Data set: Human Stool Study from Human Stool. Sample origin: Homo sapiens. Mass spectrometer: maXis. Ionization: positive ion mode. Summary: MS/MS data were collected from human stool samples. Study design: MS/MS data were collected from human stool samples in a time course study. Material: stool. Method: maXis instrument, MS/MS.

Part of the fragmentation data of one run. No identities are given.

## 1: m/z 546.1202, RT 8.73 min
117.0661 9.9 / 161.1333 12.8 / 189.1683 15.2 / 217.1552 16.3 / 217.1992 12.5 / 228.2306 11.6 / 233.1965 16.4 / 275.1285 15.3 / 331.0757 21.4 / 349.0842 10.2 / 364.0979 10.1 / 382.1856 9.9 / 436.0985 11.7 / 456.0860 12.2 / 467.0968 13.6 / 486.1140 13.4 / 492.0843 33.1 / 510.1003 100.0 / 511.1005 24.2 / 511.2810 10.6 / 512.1055 19.6 / 527.3458 10.5 / 528.1046 96.4 / 529.1147 32.9 / 530.0908 10.6 / 531.3632 10.4 / 543.3348 10.9 / 546.1202 40.7

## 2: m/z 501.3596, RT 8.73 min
95.0877 7.9 / 121.0984 7.7 / 135.1116 12.9 / 147.1180 14.3 / 151.1122 13.4 / 161.0963 9.7 / 162.0944 8.1 / 178.0480 7.8 / 184.1062 12.1 / 186.0570 9.5 / 189.0887 8.0 / 207.1728 8.4 / 211.1745 8.1 / 226.0467 8.3 / 230.0872 11.1 / 265.2063 7.7 / 323.2520 9.9 / 337.2732 9.8 / 344.2284 26.4 / 386.2807 8.1 / 406.2432 12.3 / 410.4111 8.0 / 424.3028 8.8 / 485.3519 19.2 / 485.3818 11.9 / 499.3194 10.4 / 499.3588 12.7 / 501.3585 100.0

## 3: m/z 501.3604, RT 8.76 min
100.0250 9.3 / 105.0683 9.5 / 105.0995 8.6 / 125.0676 8.8 / 136.0396 9.1 / 147.1149 9.9 / 149.0931 10.8 / 151.0735 15.0 / 159.1171 8.9 / 166.0841 8.7 / 175.1421 10.0 / 207.0566 9.1 / 215.1910 9.1 / 231.2175 8.7 / 232.1297 8.9 / 247.1691 8.8 / 300.1917 8.8 / 326.2135 20.4 / 329.8761 9.7 / 344.2248 31.6 / 366.7076 9.6 / 391.0927 15.5 / 407.6849 9.5 / 424.2617 10.0 / 486.3408 9.6 / 489.9162 8.8 / 499.3513 28.6 / 501.3589 100.0

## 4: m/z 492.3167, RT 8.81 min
105.0712 12.6 / 129.0696 12.8 / 133.1052 17.3 / 135.0517 15.2 / 149.1303 15.9 / 159.1163 24.5 / 163.1477 18.4 / 165.0931 31.5 / 177.1263 13.7 / 179.0734 100.0 / 179.1133 13.5 / 189.1299 14.9 / 191.1076 15.2 / 193.1200 17.7 / 196.0632 21.2 / 201.1634 19.6 / 203.1738 17.7 / 205.1217 20.7 / 230.1646 15.1 / 236.0947 26.3 / 256.1787 12.8 / 285.1896 12.8 / 354.2209 14.7 / 354.2469 22.8 / 355.2391 19.6 / 372.2507 48.5 / 444.2583 13.8 / 492.3192 31.0

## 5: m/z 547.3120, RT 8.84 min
119.0837 22.8 / 135.1190 12.2 / 147.1213 13.6 / 149.1335 12.4 / 161.1324 11.8 / 163.1505 9.6 / 175.1100 12.5 / 177.1618 12.2 / 185.1336 10.2 / 211.1510 9.6 / 215.1839 16.4 / 218.0809 9.6 / 229.1587 11.8 / 236.0912 32.3 / 321.2606 18.9 / 339.2697 40.3 / 492.3152 100.0 / 493.3168 34.5 / 494.3225 13.8 / 510.0952 24.5 / 511.1115 13.9 / 514.2990 10.0 / 528.1118 19.8 / 529.1147 12.5 / 530.1101 9.7 / 530.2961 12.5 / 532.3077 65.7 / 533.3055 13.7

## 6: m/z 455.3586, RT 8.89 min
111.0466 6.5 / 119.0897 11.9 / 121.0748 6.8 / 121.1016 8.3 / 133.1075 14.3 / 145.0976 8.7 / 147.1202 8.4 / 148.0396 10.5 / 149.1362 7.2 / 155.0706 11.2 / 161.1306 17.4 / 163.1098 8.4 / 179.1378 6.6 / 185.1279 11.5 / 187.1500 6.7 / 189.1679 9.4 / 191.1799 11.8 / 205.1233 6.9 / 205.1619 15.1 / 211.1506 8.4 / 217.1952 10.7 / 219.1798 20.6 / 256.1794 6.9 / 274.1821 81.6 / 275.1902 12.8 / 291.8893 6.8 / 292.1936 100.0 / 293.1958 22.8

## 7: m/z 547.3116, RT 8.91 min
109.1029 19.0 / 157.0902 19.3 / 175.1533 25.8 / 187.1525 19.7 / 201.1667 16.4 / 212.1641 21.0 / 218.0829 16.9 / 231.1745 20.2 / 236.0927 23.7 / 246.0822 17.6 / 297.2570 19.7 / 318.1844 19.2 / 321.2581 29.0 / 330.1685 22.7 / 331.0758 17.5 / 339.2766 25.8 / 492.0885 32.2 / 492.3166 52.7 / 493.1009 28.6 / 493.3189 39.0 / 509.3267 21.9 / 510.0960 84.9 / 511.0966 55.4 / 528.1105 55.9 / 529.1095 30.2 / 532.3104 100.0 / 533.3033 19.7 / 545.3447 33.1

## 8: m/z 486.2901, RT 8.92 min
107.0848 7.2 / 116.0663 5.9 / 136.0388 7.4 / 145.0972 6.0 / 148.0397 7.3 / 149.0967 6.1 / 159.1165 6.0 / 160.0453 5.5 / 160.1155 5.8 / 169.1017 6.4 / 173.1360 6.8 / 175.1476 5.3 / 187.1526 11.6 / 189.1640 7.1 / 191.1851 8.4 / 193.1143 5.7 / 213.1620 6.3 / 233.1578 13.1 / 274.1827 69.6 / 275.1842 15.6 / 276.1909 5.5 / 292.1935 100.0 / 293.1971 26.4 / 395.3314 9.6 / 396.3384 5.3 / 423.3416 6.1 / 468.2672 6.1 / 469.3419 9.5

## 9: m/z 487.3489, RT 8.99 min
106.0804 11.9 / 107.0836 17.1 / 117.0708 15.0 / 119.0911 13.6 / 133.1055 12.1 / 135.1204 18.0 / 137.0662 17.7 / 144.0920 13.7 / 147.1196 24.9 / 159.1161 14.5 / 160.0375 12.5 / 161.1332 23.8 / 163.1503 18.3 / 173.1348 35.6 / 189.1659 15.4 / 201.1659 15.4 / 219.1743 12.2 / 231.1375 15.3 / 233.1582 24.4 / 274.1847 100.0 / 275.1901 16.8 / 292.1920 69.5 / 293.1987 22.4 / 372.2618 22.0 / 396.3427 20.8 / 405.3163 12.8 / 467.2996 16.2 / 487.3441 61.2

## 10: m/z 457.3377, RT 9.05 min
105.0751 19.3 / 107.0844 28.3 / 123.1162 25.2 / 125.0968 29.8 / 135.0836 22.6 / 136.0640 15.2 / 136.1220 18.3 / 140.0696 17.0 / 149.0994 38.0 / 149.1367 19.6 / 159.1153 22.6 / 165.0932 100.0 / 173.1366 19.1 / 174.1455 15.6 / 175.0825 25.7 / 177.1718 23.3 / 187.1488 32.4 / 189.1685 18.9 / 199.1466 15.9 / 201.1672 36.5 / 205.1198 16.5 / 227.1527 16.5 / 274.1800 21.5 / 275.1934 20.4 / 303.2388 19.1 / 313.2230 17.4 / 407.3796 16.3 / 441.3519 17.8

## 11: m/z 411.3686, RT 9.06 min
86.0822 5.4 / 101.0582 5.2 / 132.0959 4.8 / 135.1257 7.9 / 136.0354 4.6 / 149.0984 100.0 / 150.1023 15.5 / 155.0712 15.2 / 160.0923 4.7 / 173.0952 6.4 / 173.1421 4.5 / 175.1147 13.8 / 175.1436 5.4 / 176.1087 5.6 / 179.0904 4.5 / 189.1297 46.8 / 190.1383 4.5 / 199.1619 6.0 / 203.1484 9.4 / 213.0780 4.5 / 214.0570 4.8 / 215.1415 7.7 / 216.1552 4.7 / 331.2267 6.1 / 341.2243 4.8 / 395.0840 5.9 / 395.3132 4.7 / 411.3706 6.1

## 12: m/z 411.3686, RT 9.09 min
105.0707 5.5 / 107.0905 9.2 / 109.1054 7.7 / 112.0758 4.1 / 121.1057 6.9 / 123.1122 6.1 / 124.1256 4.1 / 135.0895 4.3 / 145.1002 6.2 / 149.0985 100.0 / 150.1026 6.9 / 150.1260 4.3 / 155.0712 6.1 / 163.1424 5.1 / 173.1017 5.5 / 174.1072 8.0 / 175.1141 16.5 / 183.1029 4.0 / 187.1125 4.5 / 189.1292 48.3 / 190.1326 7.1 / 203.1492 9.5 / 204.1460 4.9 / 215.1461 4.9 / 243.1345 4.9 / 329.2906 4.3 / 393.2688 4.0 / 411.3688 6.8

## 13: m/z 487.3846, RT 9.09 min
76.0124 3.0 / 107.1110 3.0 / 111.1099 2.8 / 123.1222 3.9 / 147.1195 6.3 / 149.0965 2.7 / 156.9988 3.0 / 163.1446 3.7 / 164.1137 2.7 / 175.1146 2.9 / 178.0518 3.8 / 189.1283 3.5 / 192.0453 2.9 / 196.0625 7.4 / 205.1564 3.2 / 224.1337 2.6 / 241.1302 2.6 / 259.1797 2.7 / 274.1864 3.5 / 302.3505 2.6 / 323.2157 3.5 / 325.8549 3.3 / 337.2120 3.0 / 372.2737 11.6 / 470.2868 3.5 / 481.2532 2.7 / 485.3232 3.2 / 487.3844 100.0

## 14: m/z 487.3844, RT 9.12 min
109.1034 4.2 / 121.1037 4.3 / 147.1143 8.2 / 148.0493 5.1 / 153.0539 4.6 / 154.0502 4.6 / 156.0936 4.3 / 161.1430 4.6 / 167.0708 5.1 / 175.1629 4.8 / 183.1302 4.3 / 191.1853 4.9 / 201.0264 4.5 / 210.0742 4.2 / 227.1801 4.7 / 230.0528 4.1 / 244.0717 4.2 / 261.1881 4.2 / 273.1723 4.3 / 274.1739 5.5 / 292.1870 6.3 / 359.8047 4.5 / 370.2827 4.2 / 467.2659 4.6 / 471.2705 4.4 / 472.3181 4.2 / 485.3396 7.3 / 487.3839 100.0

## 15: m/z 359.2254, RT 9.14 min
97.0995 9.8 / 107.0877 8.9 / 109.1031 8.0 / 117.0713 8.6 / 130.0320 7.6 / 133.1032 8.6 / 162.0071 7.6 / 174.1095 8.8 / 189.0601 7.3 / 198.1144 8.4 / 203.1774 7.3 / 209.1647 7.5 / 213.1624 8.8 / 214.1038 9.5 / 216.1797 8.0 / 231.1335 9.4 / 243.1440 8.4 / 245.1255 7.3 / 261.0553 8.8 / 264.1283 7.5 / 265.2634 8.0 / 271.1687 7.3 / 283.1609 14.2 / 295.2144 12.0 / 340.2780 7.3 / 354.8373 8.0 / 357.2707 9.1 / 359.2230 100.0

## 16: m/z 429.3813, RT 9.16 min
105.0748 9.0 / 119.0871 7.6 / 121.1038 11.0 / 133.1055 12.7 / 138.1027 7.8 / 149.0985 100.0 / 150.1044 19.2 / 156.0738 8.8 / 159.0817 9.1 / 161.1323 11.3 / 163.1190 12.8 / 165.0924 16.2 / 166.0985 6.2 / 174.1062 11.8 / 175.1137 21.8 / 189.1305 77.7 / 190.1335 13.2 / 203.1449 17.9 / 215.1492 6.9 / 215.9868 6.7 / 255.2221 6.8 / 257.1900 8.0 / 311.1972 7.6 / 315.1335 6.9 / 329.1971 6.7 / 351.0879 6.2 / 411.3634 13.6 / 413.3228 7.7

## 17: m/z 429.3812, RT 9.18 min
95.0879 4.1 / 109.1048 5.4 / 121.1029 4.5 / 136.0424 3.4 / 137.0984 3.4 / 147.1116 3.5 / 149.0987 100.0 / 150.1000 17.5 / 157.1012 3.6 / 161.0978 3.7 / 163.1126 5.1 / 165.0967 6.6 / 166.1003 3.5 / 173.1007 4.0 / 174.1068 8.2 / 175.1148 15.3 / 175.1442 3.8 / 176.1186 3.5 / 189.1314 69.5 / 190.1333 11.8 / 191.1527 3.7 / 203.1446 22.1 / 215.1506 4.2 / 251.1874 5.3 / 269.1941 5.6 / 270.2141 3.5 / 287.2039 4.0 / 411.3713 6.2

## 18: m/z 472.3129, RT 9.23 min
104.0637 10.3 / 132.0473 21.4 / 132.0881 10.0 / 134.0626 12.2 / 136.0407 7.7 / 139.0808 8.2 / 145.1011 10.8 / 147.1210 10.0 / 160.0386 29.8 / 161.1306 10.1 / 163.1130 8.8 / 165.0918 11.1 / 178.0517 54.0 / 179.0597 11.0 / 179.1038 8.1 / 180.0689 9.4 / 196.0617 100.0 / 196.1105 8.8 / 197.0637 23.1 / 205.1615 12.1 / 233.1929 8.2 / 372.2719 12.6 / 373.2747 12.1 / 394.2747 9.1 / 408.2544 8.2 / 454.3623 8.9 / 469.3478 9.1 / 472.3134 54.6

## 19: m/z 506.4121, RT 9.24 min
104.1076 49.8 / 111.0114 18.8 / 121.1299 18.3 / 122.1025 17.2 / 149.0925 27.1 / 151.0879 17.0 / 165.0964 24.4 / 183.1176 27.1 / 192.0547 40.7 / 196.0708 17.7 / 196.0938 16.7 / 205.1236 21.7 / 233.2414 18.6 / 245.0497 43.4 / 254.1830 16.7 / 328.2294 42.5 / 329.2330 20.6 / 346.2415 85.1 / 347.2549 25.8 / 356.1958 16.5 / 361.2651 17.9 / 374.2002 34.4 / 392.2152 45.7 / 393.2196 19.2 / 393.3674 17.0 / 407.1787 16.3 / 451.2745 17.2 / 506.4157 100.0

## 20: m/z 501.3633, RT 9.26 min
141.0667 8.7 / 148.0436 8.5 / 149.1326 7.9 / 151.0736 7.5 / 162.1415 8.1 / 166.0945 7.5 / 175.1150 7.6 / 183.0695 7.9 / 206.1374 7.8 / 213.1780 7.6 / 245.1508 8.0 / 299.3069 7.6 / 317.2205 10.7 / 337.2771 25.8 / 338.2864 9.3 / 344.7003 8.1 / 346.2358 7.6 / 347.2606 7.6 / 391.2422 8.5 / 396.0616 7.6 / 429.2922 7.7 / 446.6929 11.0 / 457.3299 8.4 / 480.2705 8.7 / 483.2790 7.7 / 498.8270 9.1 / 499.3687 38.1 / 501.3663 100.0

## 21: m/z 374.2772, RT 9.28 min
91.0573 8.7 / 93.8601 7.3 / 107.0937 7.5 / 110.0735 6.5 / 120.0433 6.7 / 123.0455 100.0 / 124.0459 18.0 / 125.0558 7.9 / 133.0664 7.7 / 133.1082 7.1 / 139.9924 7.7 / 146.0677 7.1 / 149.0654 23.9 / 157.0700 7.0 / 157.1057 6.6 / 161.1375 7.6 / 163.0765 32.2 / 171.0759 6.6 / 177.9280 7.0 / 222.1245 7.6 / 225.9088 7.0 / 237.0342 6.7 / 245.1897 6.8 / 273.1909 7.4 / 301.1863 16.0 / 331.2238 7.3 / 341.3507 6.8 / 374.2734 16.7

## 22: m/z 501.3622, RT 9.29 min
119.0891 15.6 / 135.1189 12.4 / 163.1516 15.9 / 180.1051 12.7 / 183.1279 10.1 / 184.0813 11.0 / 186.0771 11.0 / 187.0817 11.0 / 188.1490 11.6 / 216.1044 11.6 / 218.0872 11.9 / 235.1678 10.6 / 245.1357 11.5 / 258.0746 11.6 / 321.6572 10.6 / 325.7127 10.3 / 337.2762 14.6 / 351.2716 12.4 / 415.3248 35.8 / 418.1839 10.0 / 469.3786 21.6 / 483.3683 10.9 / 488.1112 10.1 / 498.3662 11.0 / 499.2911 14.0 / 499.3867 79.4 / 499.4570 15.5 / 501.3639 100.0

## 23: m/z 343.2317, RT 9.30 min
82.0300 6.0 / 93.9257 4.9 / 101.0069 4.6 / 107.0875 5.5 / 108.0497 4.9 / 113.0845 8.5 / 121.1020 10.9 / 123.1162 5.1 / 131.0488 4.7 / 137.1030 4.9 / 138.0987 6.2 / 148.0845 5.2 / 154.0349 5.1 / 159.0987 5.0 / 163.0777 4.7 / 165.1155 4.9 / 169.1255 4.7 / 178.1417 4.8 / 179.1340 6.4 / 184.9996 4.9 / 192.0629 5.1 / 203.1749 4.7 / 222.1276 5.5 / 256.0702 4.7 / 261.0886 5.1 / 283.1621 5.1 / 327.1711 5.7 / 343.2307 100.0

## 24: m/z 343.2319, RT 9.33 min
85.9610 5.2 / 93.0761 5.7 / 104.0682 5.0 / 105.0744 12.3 / 132.0603 5.2 / 134.0801 5.3 / 135.0185 5.1 / 150.0910 4.7 / 151.1253 5.1 / 155.0724 5.0 / 156.1017 4.7 / 163.0782 4.8 / 175.1575 5.5 / 182.1126 5.2 / 205.0919 5.5 / 205.2029 5.0 / 206.1294 5.9 / 213.1567 5.0 / 217.0904 5.2 / 219.0866 5.5 / 225.9597 5.4 / 229.0539 5.0 / 244.1068 4.7 / 272.1362 4.7 / 303.1682 4.8 / 326.1579 4.8 / 332.2096 6.0 / 343.2310 100.0

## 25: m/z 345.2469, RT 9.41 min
44.9862 5.8 / 92.9495 7.1 / 95.0889 6.1 / 97.0704 9.4 / 123.0411 5.7 / 123.0698 6.0 / 139.9853 6.5 / 141.0598 6.7 / 151.0811 6.1 / 151.9547 7.0 / 152.1164 7.6 / 156.1388 6.0 / 159.1161 7.5 / 161.1384 10.1 / 181.0564 7.5 / 193.0915 5.9 / 216.1540 6.2 / 220.1233 7.8 / 231.1765 6.0 / 238.1709 5.8 / 240.2430 5.7 / 282.1124 6.5 / 311.0895 6.7 / 311.1491 6.4 / 325.8848 6.6 / 343.0716 6.2 / 343.2317 50.2 / 345.2443 100.0

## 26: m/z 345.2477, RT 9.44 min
91.0565 11.4 / 97.0295 11.2 / 101.0469 10.5 / 105.0745 25.0 / 107.0847 10.5 / 149.0968 11.4 / 151.1059 12.9 / 151.1426 12.3 / 155.0655 10.2 / 156.0994 11.4 / 158.1176 10.9 / 163.8653 12.5 / 168.1680 10.0 / 170.1432 10.4 / 173.1354 10.7 / 191.2018 14.1 / 205.1320 11.8 / 213.0823 13.2 / 216.0377 10.0 / 233.1639 9.8 / 279.0731 12.1 / 284.1500 10.0 / 298.1194 11.8 / 307.2595 11.6 / 321.2160 10.0 / 330.0867 11.2 / 343.2300 60.5 / 345.2477 100.0

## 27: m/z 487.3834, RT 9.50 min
103.9408 11.2 / 135.0882 13.4 / 145.0233 11.2 / 161.1314 12.9 / 169.0969 11.5 / 175.1212 11.0 / 177.9895 11.7 / 187.0496 11.0 / 189.1734 17.9 / 196.0705 19.8 / 199.1540 11.7 / 203.1485 12.2 / 250.0722 11.0 / 250.1382 12.9 / 257.0897 11.2 / 286.8474 12.0 / 309.1722 11.3 / 323.0716 11.2 / 333.1835 23.2 / 349.1338 11.5 / 351.1750 16.2 / 422.2396 11.5 / 428.1995 11.3 / 444.1737 12.5 / 466.2830 11.2 / 468.3309 16.1 / 485.3747 100.0 / 487.3874 90.2

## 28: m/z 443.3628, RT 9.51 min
95.0887 16.1 / 105.0706 16.8 / 133.1052 16.1 / 145.0993 18.8 / 147.1192 24.7 / 149.0979 100.0 / 149.1297 23.8 / 157.1001 26.9 / 161.1087 23.2 / 163.1525 26.3 / 165.0939 38.8 / 168.1398 25.6 / 173.0963 16.3 / 187.1543 32.0 / 189.1322 50.3 / 189.1689 17.0 / 201.1733 38.2 / 203.1527 31.1 / 230.0604 17.9 / 258.0787 16.8 / 263.1004 16.3 / 293.1792 17.0 / 310.1166 16.8 / 327.1740 17.2 / 367.3093 17.7 / 381.3716 20.5 / 441.3563 25.4 / 443.3618 26.9

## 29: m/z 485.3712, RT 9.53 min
105.0707 8.4 / 109.0980 8.8 / 133.1013 9.1 / 147.1207 5.8 / 149.0984 6.3 / 159.1187 5.8 / 161.1384 5.7 / 163.1196 5.6 / 169.0959 6.0 / 188.1529 6.3 / 215.1849 8.7 / 219.1419 6.8 / 231.1608 7.9 / 278.2043 6.5 / 296.2431 7.8 / 305.2043 5.6 / 333.1762 8.9 / 360.0789 6.5 / 365.1624 6.4 / 372.2772 6.9 / 377.7355 6.9 / 383.1635 7.2 / 399.0960 6.5 / 415.3490 5.7 / 419.1862 6.6 / 437.2180 7.0 / 467.3294 8.4 / 485.3717 100.0

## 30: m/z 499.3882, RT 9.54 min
55.9995 9.3 / 121.1090 9.3 / 141.0573 9.9 / 143.0869 13.5 / 149.1011 13.7 / 149.1373 9.2 / 164.0820 10.0 / 164.1609 9.2 / 171.1068 9.8 / 180.0696 9.8 / 180.1096 15.9 / 194.2321 9.6 / 200.1579 9.3 / 201.1277 12.5 / 209.1243 10.7 / 217.2083 10.0 / 219.1374 14.4 / 223.1717 9.3 / 227.1813 9.5 / 232.0881 9.9 / 261.1568 12.3 / 325.1546 11.0 / 335.2593 21.5 / 469.3779 19.4 / 479.2622 14.8 / 492.6691 9.3 / 497.3725 12.0 / 499.3896 100.0

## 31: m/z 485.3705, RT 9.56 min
97.1158 11.1 / 107.0869 10.3 / 133.1054 12.9 / 135.0836 27.1 / 135.1183 20.1 / 171.1250 12.5 / 173.1352 17.9 / 185.0542 9.6 / 187.1502 30.3 / 187.1939 11.7 / 191.1169 9.6 / 201.1660 9.5 / 219.1423 12.2 / 227.9729 9.6 / 230.9146 10.3 / 233.1702 11.1 / 237.1537 10.4 / 288.1587 12.9 / 294.0258 10.2 / 299.2467 9.8 / 321.2802 12.5 / 338.6910 12.6 / 352.2609 9.5 / 354.2148 9.8 / 369.3259 9.5 / 456.1260 9.5 / 467.3638 17.2 / 485.3731 100.0

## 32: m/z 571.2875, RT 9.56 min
112.0779 26.0 / 119.0939 18.5 / 143.0766 22.0 / 155.0724 19.0 / 165.0884 15.4 / 166.1267 15.5 / 173.0556 16.0 / 185.0661 19.7 / 192.1043 40.5 / 201.0604 23.8 / 225.0561 29.2 / 233.1869 16.9 / 253.0596 17.0 / 310.1505 23.3 / 311.1562 16.5 / 336.1659 25.6 / 337.1623 16.7 / 338.1461 41.8 / 339.1540 16.9 / 345.1200 32.1 / 355.1107 15.5 / 373.1131 43.6 / 401.1253 23.8 / 458.2138 36.5 / 486.2023 100.0 / 487.2072 26.4 / 569.3021 18.3 / 569.3865 15.4

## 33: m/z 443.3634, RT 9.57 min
95.0922 10.8 / 109.1057 25.1 / 121.1041 11.4 / 133.1032 17.8 / 147.1212 21.0 / 149.0991 35.9 / 149.1357 25.3 / 157.1080 12.1 / 160.0440 12.4 / 163.1520 39.7 / 165.0943 35.8 / 165.1301 24.4 / 173.1357 11.9 / 175.1143 11.5 / 175.1506 15.5 / 177.1332 11.0 / 189.1329 11.7 / 189.1655 14.3 / 193.1752 13.7 / 203.1846 16.8 / 213.1686 12.7 / 221.1543 11.7 / 249.1848 20.9 / 303.2433 14.7 / 407.3305 14.4 / 425.3525 19.9 / 441.3077 38.9 / 443.3627 100.0

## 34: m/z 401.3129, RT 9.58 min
50.0037 8.3 / 91.0543 7.8 / 95.0962 9.0 / 107.0899 8.2 / 121.1009 15.0 / 124.0602 8.6 / 131.0880 10.6 / 135.1196 7.8 / 137.0626 50.3 / 138.0653 16.0 / 141.0533 7.6 / 147.1202 11.8 / 149.1003 100.0 / 150.1027 16.3 / 163.0795 17.1 / 163.1158 12.1 / 173.1069 8.2 / 173.1409 7.6 / 175.0345 7.5 / 177.0967 10.6 / 189.1306 18.1 / 191.1085 12.8 / 213.1616 11.8 / 233.1940 7.7 / 263.0748 8.8 / 305.0931 8.5 / 340.0678 8.3 / 347.2497 9.0

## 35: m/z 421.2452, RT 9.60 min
95.0887 14.4 / 107.0855 22.1 / 108.0523 14.6 / 109.1038 18.8 / 135.1233 15.3 / 138.0737 17.5 / 141.0864 18.6 / 145.1043 27.5 / 146.1342 18.1 / 146.9836 86.7 / 148.1451 15.7 / 165.0956 17.9 / 175.1559 15.9 / 177.1003 14.8 / 184.0502 15.1 / 192.1068 15.5 / 203.1109 15.1 / 221.0636 40.4 / 241.0957 15.1 / 270.1482 18.1 / 295.7914 15.7 / 295.8700 15.7 / 321.1465 27.3 / 343.1917 23.6 / 351.1994 19.4 / 355.2903 16.8 / 419.2820 27.7 / 421.2450 100.0

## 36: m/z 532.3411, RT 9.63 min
135.1225 3.5 / 148.0443 4.1 / 154.0527 4.9 / 166.0544 6.1 / 176.0766 3.1 / 219.2176 3.2 / 242.1238 7.7 / 243.1308 4.8 / 260.1317 6.0 / 354.2516 32.3 / 355.2564 8.5 / 372.2636 100.0 / 373.2641 24.0 / 374.2719 7.0 / 495.3683 3.1

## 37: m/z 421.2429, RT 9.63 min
105.0730 18.9 / 133.1068 12.8 / 137.0612 13.8 / 139.0730 15.2 / 141.0963 13.2 / 146.9862 22.1 / 148.1888 13.0 / 151.0780 21.1 / 159.1148 13.8 / 162.0619 12.8 / 163.1519 17.8 / 177.0972 19.7 / 180.9675 16.2 / 185.1431 13.8 / 205.1252 14.0 / 209.1152 13.0 / 214.1031 13.2 / 215.1836 13.0 / 221.0579 23.7 / 241.2101 14.8 / 253.1949 14.0 / 261.0661 14.4 / 321.1540 100.0 / 383.2504 15.4 / 401.2924 15.2 / 406.2172 13.2 / 419.2837 14.4 / 421.2414 83.6

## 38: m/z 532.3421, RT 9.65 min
135.1202 4.3 / 136.0410 3.6 / 148.0435 4.7 / 154.0534 3.1 / 166.0537 6.7 / 174.0574 3.8 / 242.1253 13.0 / 243.1272 3.6 / 256.1743 3.1 / 260.1370 4.5 / 326.2581 3.7 / 354.2527 34.4 / 355.2551 10.8 / 372.2641 100.0 / 373.2662 34.9 / 374.2697 4.3

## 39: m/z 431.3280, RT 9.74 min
107.0900 19.4 / 119.0886 14.3 / 121.0698 36.1 / 131.0870 18.9 / 139.0790 43.7 / 145.1075 40.8 / 151.0850 20.5 / 158.1053 27.0 / 159.1195 26.2 / 161.1365 13.5 / 173.1043 24.6 / 173.1360 15.8 / 195.1205 16.9 / 199.1539 22.5 / 227.1944 14.4 / 241.2007 20.6 / 242.2037 13.6 / 251.1861 100.0 / 252.1923 19.4 / 253.2064 22.6 / 255.2237 12.9 / 269.1956 54.1 / 270.2011 22.6 / 287.2054 65.1 / 288.2109 13.8 / 289.2309 13.3 / 338.2210 14.0 / 429.2530 13.2

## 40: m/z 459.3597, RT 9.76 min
107.0866 6.6 / 111.1238 10.6 / 119.0929 6.6 / 119.9441 6.8 / 136.0853 6.9 / 149.1002 100.0 / 150.1021 10.3 / 151.0977 7.5 / 156.0954 7.0 / 161.1062 12.6 / 161.1358 8.5 / 165.0941 41.7 / 166.0986 8.7 / 175.1525 15.1 / 185.1307 9.7 / 189.9050 7.5 / 190.1350 9.0 / 201.1635 6.6 / 203.1905 7.6 / 225.1720 8.3 / 249.1920 6.6 / 252.2218 6.5 / 303.2453 6.9 / 367.2103 7.7 / 381.2491 11.6 / 403.8092 6.7 / 439.3711 7.5 / 457.3447 7.6

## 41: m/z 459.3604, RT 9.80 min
91.0400 12.1 / 101.9327 12.4 / 105.0725 19.4 / 119.0874 14.2 / 127.1215 12.4 / 133.1078 16.1 / 149.1006 100.0 / 150.0994 15.2 / 164.1642 13.0 / 165.0944 76.5 / 166.0970 31.2 / 179.1380 12.3 / 191.1180 13.0 / 199.1617 14.2 / 205.1663 15.8 / 216.1793 13.0 / 224.0614 12.4 / 227.1823 15.1 / 251.2096 11.9 / 281.2042 11.6 / 284.0849 11.6 / 298.1728 12.4 / 303.2537 11.6 / 320.0399 13.3 / 407.2761 11.6 / 425.3150 13.1 / 426.3282 12.1 / 457.3537 16.1

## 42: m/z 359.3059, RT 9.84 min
93.0730 16.2 / 95.0890 34.2 / 105.0733 17.0 / 107.0891 48.1 / 109.1038 44.7 / 119.0894 17.4 / 121.1049 53.8 / 123.1210 19.7 / 133.1058 23.7 / 135.1212 86.2 / 137.1367 17.3 / 147.1210 30.8 / 149.1363 100.0 / 150.1393 17.6 / 151.1147 18.0 / 161.1373 30.3 / 163.1153 21.0 / 163.1519 42.2 / 175.1531 25.4 / 177.1679 26.6 / 181.1257 19.3 / 187.1535 20.8 / 189.1700 28.3 / 195.1443 31.6 / 203.1860 24.2 / 217.2004 20.1 / 249.1910 19.0 / 359.3052 42.1

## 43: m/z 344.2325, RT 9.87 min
91.0536 3.4 / 93.0714 3.2 / 112.0809 12.2 / 133.0930 4.1 / 135.0480 100.0 / 135.0753 4.3 / 136.0533 6.4 / 140.1093 5.6 / 145.1059 8.2 / 151.0936 3.8 / 154.1242 6.5 / 163.0777 7.1 / 165.0931 3.3 / 165.1371 3.5 / 168.1401 3.4 / 172.1330 4.1 / 180.1003 3.6 / 183.1381 3.5 / 185.1179 3.4 / 196.1748 3.3 / 215.1135 3.9 / 218.2219 4.2 / 222.1906 11.0 / 225.1353 4.2 / 241.0706 3.4 / 273.1600 3.5 / 282.2327 3.3 / 344.2318 21.0

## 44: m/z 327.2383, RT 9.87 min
95.1055 7.6 / 105.0766 8.0 / 109.1004 12.6 / 124.1298 7.7 / 131.0924 9.0 / 133.1038 10.6 / 135.1124 7.7 / 143.0849 9.6 / 147.0350 8.9 / 147.1181 11.5 / 148.1289 7.3 / 159.1456 8.6 / 160.1299 9.2 / 165.8551 7.9 / 176.0525 8.9 / 176.1538 7.5 / 187.1268 9.0 / 207.2462 8.9 / 211.0292 8.6 / 229.1828 7.3 / 239.0857 13.1 / 290.1146 7.5 / 299.1528 7.5 / 308.1132 7.5 / 311.0722 8.0 / 316.1129 7.6 / 325.2258 11.5 / 327.2378 100.0

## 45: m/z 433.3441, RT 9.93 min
105.0744 7.5 / 119.0891 7.3 / 125.1013 6.0 / 133.1062 6.4 / 136.0417 8.6 / 137.0617 7.6 / 143.0856 6.7 / 145.1056 6.7 / 147.1208 12.1 / 152.0367 5.3 / 159.1216 7.0 / 161.1368 21.4 / 163.1530 5.3 / 171.1248 6.5 / 173.1371 15.9 / 177.0952 7.9 / 183.1218 6.0 / 197.1393 5.4 / 204.0749 5.3 / 253.2026 57.6 / 254.2063 21.0 / 255.2162 7.2 / 271.2135 100.0 / 272.2169 22.2 / 278.1499 5.9 / 289.2274 24.9 / 290.2242 8.4 / 433.3390 9.2

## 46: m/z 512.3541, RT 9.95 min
107.0888 14.3 / 109.1050 15.6 / 121.1051 25.1 / 133.1044 16.9 / 135.1209 38.9 / 136.0431 43.4 / 147.1219 21.4 / 149.1359 36.3 / 154.0547 25.9 / 159.1212 14.7 / 161.1370 16.1 / 163.1147 13.8 / 163.1528 15.6 / 177.1325 36.3 / 189.1675 17.8 / 191.1494 14.5 / 203.1848 15.4 / 217.2024 13.5 / 218.0882 14.7 / 231.1818 13.6 / 236.0986 39.9 / 250.1145 14.1 / 318.1798 17.1 / 323.2832 35.0 / 341.2950 52.1 / 494.3428 61.6 / 495.3463 22.9 / 512.3541 100.0

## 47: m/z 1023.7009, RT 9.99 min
135.1313 3.7 / 155.0739 5.3 / 213.1122 3.5 / 236.0987 3.1 / 323.2835 3.5 / 341.2929 7.5 / 348.2652 4.8 / 494.3446 20.1 / 495.3480 5.3 / 510.3337 3.9 / 512.3567 100.0 / 513.3620 37.3 / 514.3589 5.4

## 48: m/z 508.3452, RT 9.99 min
95.0898 8.2 / 123.1208 8.0 / 135.1225 12.9 / 136.0446 17.5 / 147.1207 11.9 / 149.1372 9.1 / 154.0549 10.7 / 159.1196 9.8 / 163.1153 9.1 / 163.1518 14.0 / 173.1310 11.0 / 177.1333 12.5 / 177.1692 9.6 / 189.1697 8.3 / 191.1454 9.0 / 201.1699 9.5 / 203.1861 12.2 / 218.0908 9.1 / 236.0980 16.2 / 316.1661 8.1 / 323.2839 15.5 / 330.1798 7.7 / 330.2542 55.3 / 331.2560 14.2 / 341.2953 25.5 / 348.2658 100.0 / 349.2682 26.2 / 494.3404 27.6

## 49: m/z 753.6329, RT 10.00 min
109.1056 4.5 / 121.1069 3.8 / 135.1223 8.2 / 137.1374 3.4 / 149.1377 16.3 / 163.1537 11.4 / 169.1277 3.9 / 177.1691 7.8 / 181.1288 5.1 / 189.1689 3.5 / 191.1852 5.6 / 195.1456 13.7 / 205.1663 4.4 / 209.1606 8.4 / 223.1770 4.7 / 235.1757 6.7 / 237.1922 3.6 / 245.2332 5.1 / 249.1944 11.5 / 263.2087 8.9 / 277.2274 4.5 / 303.2446 3.4 / 323.2854 14.7 / 341.2964 18.8 / 342.2998 6.0 / 359.3081 100.0 / 360.3117 29.4 / 361.3150 4.7

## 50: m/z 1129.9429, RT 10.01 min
149.1371 3.7 / 163.1538 3.9 / 177.1702 3.3 / 191.1858 3.3 / 195.1450 5.2 / 209.1606 3.0 / 223.1771 3.1 / 249.1940 4.5 / 323.2847 5.9 / 341.2968 14.5 / 342.3006 4.4 / 359.3086 100.0 / 360.3119 30.3 / 361.3138 4.9

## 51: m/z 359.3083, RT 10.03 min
95.0893 24.8 / 105.0751 13.8 / 107.0895 55.9 / 109.1050 49.0 / 119.0894 19.2 / 121.1061 64.7 / 133.1055 31.7 / 135.1220 90.4 / 147.1232 30.1 / 149.1012 17.2 / 149.1376 100.0 / 151.1158 19.5 / 161.1371 27.4 / 163.1528 46.1 / 167.1130 14.5 / 175.1520 14.9 / 177.1331 21.2 / 177.1687 28.9 / 181.1277 18.5 / 189.1696 16.2 / 195.1439 23.6 / 203.1859 24.6 / 209.1616 15.3 / 235.1779 15.5 / 249.1931 22.8 / 263.2090 14.9 / 323.2840 15.2 / 359.3067 28.9
